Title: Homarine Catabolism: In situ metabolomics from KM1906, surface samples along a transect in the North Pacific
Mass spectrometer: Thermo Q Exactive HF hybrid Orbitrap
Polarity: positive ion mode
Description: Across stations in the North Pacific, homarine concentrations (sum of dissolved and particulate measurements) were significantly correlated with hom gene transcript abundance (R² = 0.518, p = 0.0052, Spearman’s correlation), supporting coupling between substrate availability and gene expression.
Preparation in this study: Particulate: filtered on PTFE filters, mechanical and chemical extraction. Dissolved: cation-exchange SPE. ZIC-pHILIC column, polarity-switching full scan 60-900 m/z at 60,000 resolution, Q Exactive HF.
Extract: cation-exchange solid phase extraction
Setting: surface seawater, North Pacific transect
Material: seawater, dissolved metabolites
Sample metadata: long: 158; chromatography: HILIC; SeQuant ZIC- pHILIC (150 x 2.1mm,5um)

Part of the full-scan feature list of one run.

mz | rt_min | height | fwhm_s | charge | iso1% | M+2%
214.089 | 0.06 | 3.5e8 | 4 | 1 | 10 | 5
158.027 | 0.06 | 3.1e7 | 4 | 1 | 6 | 4
141.000 | 0.06 | 9.1e6 | 4 | 1 | 7 | 3
95.050 | 0.06 | 6.5e6 | 4 | 1 | 7 | -
212.074 | 0.06 | 5.2e6 | 4 | 1 | 11 | -
228.069 | 0.06 | 2.7e6 | 4 | - | - | -
105.045 | 0.06 | 2.0e6 | 3 | - | - | -
170.027 | 0.06 | 1.4e6 | 4 | - | - | -
219.047 | 0.06 | 1.1e6 | 6 | - | - | -
71.050 | 0.06 | 9.9e5 | 3 | - | - | -
230.085 | 0.06 | 9.4e5 | 6 | - | - | -
149.023 | 0.06 | 6.2e5 | 4 | - | - | -
226.054 | 0.06 | 3.0e5 | 6 | - | - | -
113.060 | 0.06 | 2.4e5 | 6 | - | - | -
214.906 | 0.06 | 2.3e5 | 6 | - | - | -
72.045 | 0.06 | 2.0e5 | 6 | - | - | -
127.075 | 0.06 | 1.8e5 | 6 | - | - | -
169.122 | 0.06 | 1.0e5 | 6 | - | - | -
231.116 | 0.07 | 2.3e7 | 4 | 1 | 9 | 4
102.092 | 0.07 | 1.9e6 | 4 | - | - | -
123.056 | 0.07 | 1.8e6 | 6 | - | - | -
100.076 | 0.07 | 1.5e6 | 5 | - | - | -
210.058 | 0.07 | 1.3e6 | 4 | - | - | -
60.045 | 0.07 | 1.2e6 | 4 | - | - | -
61.040 | 0.07 | 1.1e6 | 4 | - | - | -
236.072 | 0.07 | 1.0e6 | 6 | - | - | -
74.061 | 0.07 | 6.8e5 | 4 | - | - | -
89.035 | 0.07 | 6.3e5 | 6 | - | - | -
391.284 | 0.07 | 3.0e5 | 5 | - | - | -
232.114 | 0.07 | 1.4e5 | 6 | - | - | -
113.108 | 0.09 | 2.2e8 | 3 | - | - | -
111.092 | 0.09 | 1.0e8 | 3 | - | - | -
139.123 | 0.09 | 7.0e7 | 3 | - | - | -
96.081 | 0.09 | 5.2e7 | 3 | - | - | -
88.076 | 0.09 | 2.7e7 | 4 | 1 | 4 | -
132.102 | 0.09 | 2.2e7 | 3 | - | - | -
114.092 | 0.09 | 1.9e7 | 3 | - | - | -
116.107 | 0.09 | 1.9e7 | 3 | - | - | -
112.076 | 0.09 | 1.3e7 | 3 | - | - | -
98.097 | 0.09 | 1.2e7 | 3 | - | - | -
70.066 | 0.09 | 8.3e6 | 3 | - | - | -
159.149 | 0.09 | 7.9e6 | 3 | - | - | -
100.113 | 0.09 | 6.4e6 | 3 | - | - | -
130.086 | 0.09 | 6.2e6 | 3 | - | - | -
131.118 | 0.09 | 2.1e6 | 13 | - | - | -
86.061 | 0.09 | 1.9e6 | 4 | - | - | -
85.077 | 0.09 | 1.8e6 | 3 | - | - | -
94.066 | 0.09 | 1.7e6 | 3 | - | - | -
144.138 | 0.09 | 1.1e6 | 3 | - | - | -
90.092 | 0.09 | 1.0e6 | 3 | - | - | -
142.123 | 0.09 | 1.0e6 | 3 | - | - | -
80.050 | 0.09 | 6.5e5 | 5 | - | - | -
227.366 | 0.09 | 4.0e5 | 5 | - | - | -
86.097 | 0.09 | 4.0e5 | 6 | - | - | -
84.081 | 0.09 | 2.9e5 | 4 | - | - | -
101.071 | 0.09 | 2.4e5 | 3 | - | - | -
89.072 | 0.09 | 2.0e5 | 4 | - | - | -
128.144 | 0.09 | 2.0e5 | 3 | - | - | -
124.005 | 0.09 | 1.7e5 | 7 | - | - | -
74.097 | 0.10 | 7.4e7 | 6 | 1 | 4 | -
72.081 | 0.10 | 3.8e7 | 4 | 1 | 4 | -
87.092 | 0.10 | 2.4e6 | 9 | 1 | 3 | -
89.108 | 0.10 | 1.2e6 | 12 | - | - | -
75.094 | 0.10 | 3.9e5 | 5 | - | - | -
123.041 | 0.10 | 3.4e5 | 4 | - | - | -
117.139 | 0.10 | 3.2e5 | 4 | - | - | -
124.029 | 0.10 | 1.1e5 | 6 | - | - | -
128.954 | 0.12 | 1.3e6 | 5 | - | - | -
383.400 | 0.12 | 2.5e5 | 16 | 1 | 31 | -
107.967 | 0.12 | 1.8e5 | 8 | - | - | -
144.928 | 0.12 | 1.1e5 | 4 | - | - | -
145.170 | 0.13 | 1.4e5 | 4 | - | - | -
132.121 | 0.13 | 1.0e5 | 12 | - | - | -
324.077 | 0.15 | 8.1e5 | 6 | - | - | -
397.167 | 0.15 | 5.4e5 | 5 | 1 | 11 | -
369.135 | 0.15 | 3.0e5 | 6 | - | - | -
438.193 | 0.15 | 1.5e5 | 5 | - | - | -
410.162 | 0.15 | 1.0e5 | 6 | - | - | -
136.022 | 0.15 | 9.9e4 | 29 | - | - | -
257.153 | 0.15 | 9.8e4 | 46 | - | - | -
284.197 | 0.16 | 4.7e5 | 83 | 1 | 16 | -
520.356 | 0.16 | 2.1e5 | 30 | - | - | -
363.088 | 0.16 | 1.1e5 | 8 | - | - | -
367.095 | 0.16 | 1.1e5 | 6 | - | - | -
408.146 | 0.16 | 1.0e5 | 6 | - | - | -
339.265 | 0.21 | 3.9e5 | 88 | 1 | 24 | -
341.104 | 0.26 | 8.9e5 | 84 | - | - | -
130.159 | 0.26 | 2.7e5 | 27 | - | - | -
269.035 | 0.27 | 3.8e5 | 84 | - | - | -
194.085 | 0.27 | 3.4e5 | 83 | - | - | -
296.046 | 0.29 | 4.3e6 | 84 | 1 | 4 | -
125.071 | 0.35 | 1.8e5 | 21 | - | - | -
286.117 | 0.37 | 1.4e5 | 81 | - | - | -
128.954 | 0.38 | 3.9e5 | 8 | - | - | -
95.025 | 0.41 | 1.3e5 | 32 | - | - | -
128.954 | 0.46 | 3.9e5 | 66 | - | - | -
125.071 | 0.54 | 1.9e5 | 10 | - | - | -
100.076 | 0.55 | 2.9e5 | 23 | - | - | -
125.071 | 0.82 | 1.9e5 | 5 | - | - | -
95.061 | 0.96 | 1.4e5 | 79 | - | - | -
112.062 | 0.97 | 1.9e5 | 14 | - | - | -
100.113 | 1.11 | 1.5e5 | 316 | - | - | -
125.071 | 1.16 | 2.0e5 | 19 | 1 | 10 | -
114.111 | 1.17 | 2.2e5 | 7 | - | - | -
130.159 | 1.19 | 2.4e5 | 39 | - | - | -
125.071 | 1.30 | 1.8e5 | 15 | - | - | -
89.108 | 1.37 | 2.9e5 | 22 | - | - | -
144.982 | 1.37 | 1.2e5 | 88 | - | - | -
114.111 | 1.41 | 2.2e5 | 263 | - | - | -
436.343 | 1.45 | 1.2e5 | 10 | 1 | 33 | -
89.108 | 1.49 | 2.4e5 | 39 | - | - | -
460.270 | 1.53 | 4.6e5 | 11 | 1 | 29 | 6
432.239 | 1.53 | 4.3e5 | 11 | 1 | 33 | 5
288.217 | 1.53 | 1.3e5 | 9 | - | - | -
415.212 | 1.55 | 2.8e5 | 10 | 1 | 27 | 6
169.086 | 1.55 | 2.1e5 | 9 | - | - | -
264.145 | 1.55 | 1.6e5 | 6 | - | - | -
243.159 | 1.55 | 1.0e5 | 7 | - | - | -
236.113 | 1.56 | 1.6e6 | 8 | 1 | 8 | 2
159.065 | 1.56 | 6.0e5 | 8 | 1 | 8 | -
246.149 | 1.56 | 1.6e5 | 9 | - | - | -
309.041 | 1.56 | 1.2e5 | 14 | - | - | -
234.077 | 1.58 | 2.7e5 | 116 | - | - | -
367.094 | 1.60 | 2.2e5 | 11 | - | - | -
62.061 | 1.63 | 1.8e5 | 63 | - | - | -
64.017 | 1.63 | 1.2e5 | 51 | - | - | -
230.175 | 1.63 | 1.2e5 | 11 | - | - | -
280.212 | 1.63 | 1.2e5 | 10 | - | - | -
286.202 | 1.63 | 1.0e5 | 9 | - | - | -
214.090 | 1.64 | 1.6e7 | 18 | 1 | 10 | 4
231.116 | 1.64 | 2.0e6 | 17 | - | - | -
259.148 | 1.64 | 1.7e6 | 17 | 1 | 14 | 5
163.075 | 1.64 | 1.3e6 | 9 | 1 | 11 | -
239.128 | 1.64 | 1.1e6 | 10 | 1 | 15 | -
158.027 | 1.64 | 7.3e5 | 17 | 1 | 6 | -
158.154 | 1.64 | 4.1e5 | 10 | 1 | 11 | -
284.186 | 1.64 | 4.0e5 | 12 | 1 | 22 | -
183.078 | 1.64 | 3.0e5 | 8 | - | - | -
101.060 | 1.64 | 2.8e5 | 12 | - | - | -
191.164 | 1.64 | 2.2e5 | 9 | - | - | -
272.970 | 1.64 | 1.8e5 | 19 | - | - | -
252.181 | 1.64 | 1.8e5 | 8 | - | - | -
181.122 | 1.64 | 1.7e5 | 14 | - | - | -
98.985 | 1.64 | 1.4e5 | 8 | - | - | -
192.138 | 1.64 | 1.2e5 | 10 | - | - | -
269.175 | 1.64 | 1.1e5 | 8 | 1 | 20 | -
235.154 | 1.66 | 2.4e5 | 8 | 1 | 15 | -
202.144 | 1.66 | 1.7e5 | 7 | - | - | -
185.117 | 1.66 | 1.1e5 | 8 | - | - | -
228.069 | 1.67 | 9.6e5 | 8 | 1 | 13 | 5
245.096 | 1.67 | 2.9e5 | 8 | 1 | 10 | -
195.138 | 1.67 | 1.5e5 | 15 | - | - | -
250.051 | 1.67 | 1.1e5 | 7 | - | - | -
199.181 | 1.69 | 2.7e6 | 10 | 1 | 11 | -
217.107 | 1.69 | 9.1e5 | 8 | 1 | 10 | -
255.159 | 1.69 | 6.7e5 | 7 | 1 | 12 | 8
273.127 | 1.69 | 5.9e5 | 7 | 1 | 15 | -
207.159 | 1.69 | 5.2e5 | 7 | 1 | 11 | -
272.186 | 1.69 | 5.1e5 | 7 | 1 | 19 | -
234.134 | 1.69 | 3.5e5 | 7 | - | - | -
173.081 | 1.69 | 1.9e5 | 8 | - | - | -
252.217 | 1.69 | 1.2e5 | 8 | - | - | -
183.138 | 1.69 | 1.1e5 | 10 | - | - | -
197.154 | 1.69 | 9.5e4 | 10 | - | - | -
251.185 | 1.71 | 1.1e6 | 9 | 1 | 15 | -
300.217 | 1.71 | 9.4e5 | 9 | 1 | 18 | -
224.186 | 1.71 | 3.5e5 | 7 | - | - | -
144.138 | 1.71 | 2.4e5 | 8 | - | - | -
296.243 | 1.71 | 1.2e5 | 7 | - | - | -
163.133 | 1.72 | 2.4e7 | 6 | 1 | 9 | 1
180.160 | 1.72 | 7.9e6 | 6 | 1 | 8 | -
149.060 | 1.72 | 2.9e6 | 7 | 1 | 9 | -
211.097 | 1.72 | 1.2e6 | 7 | 1 | 11 | -
89.060 | 1.72 | 8.8e5 | 6 | 1 | 4 | 18
105.034 | 1.72 | 7.1e5 | 8 | 1 | 8 | -
130.086 | 1.72 | 5.0e5 | 7 | - | - | -
256.155 | 1.72 | 4.0e5 | 9 | 1 | 14 | -
228.123 | 1.72 | 2.4e5 | 8 | 1 | 17 | -
101.097 | 1.72 | 1.8e5 | 6 | - | - | -
115.076 | 1.72 | 1.3e5 | 11 | - | - | -
262.165 | 1.72 | 1.2e5 | 8 | - | - | -
268.212 | 1.72 | 9.5e4 | 9 | - | - | -
118.065 | 1.74 | 5.2e6 | 17 | 1 | 8 | -
107.071 | 1.74 | 2.1e6 | 6 | 1 | 5 | -
208.191 | 1.74 | 8.6e5 | 6 | 1 | 10 | -
141.001 | 1.74 | 5.6e5 | 16 | 1 | 9 | 6
169.122 | 1.74 | 1.8e5 | 10 | - | - | -
95.050 | 1.74 | 1.8e5 | 15 | - | - | -
83.086 | 1.74 | 1.5e5 | 7 | - | - | -
148.097 | 1.74 | 9.9e4 | 7 | - | - | -
237.149 | 1.74 | 9.7e4 | 8 | - | - | -
191.128 | 1.75 | 2.3e5 | 16 | - | - | -
210.058 | 1.75 | 2.0e5 | 9 | - | - | -
97.065 | 1.75 | 1.1e5 | 24 | - | - | -
72.081 | 1.76 | 7.0e5 | 4 | - | - | -
170.027 | 1.76 | 6.8e5 | 8 | 1 | 9 | 6
252.067 | 1.76 | 4.9e5 | 8 | 1 | 9 | -
213.160 | 1.76 | 2.8e5 | 8 | - | - | -
155.107 | 1.76 | 1.8e5 | 12 | - | - | -
204.102 | 1.76 | 1.5e5 | 10 | - | - | -
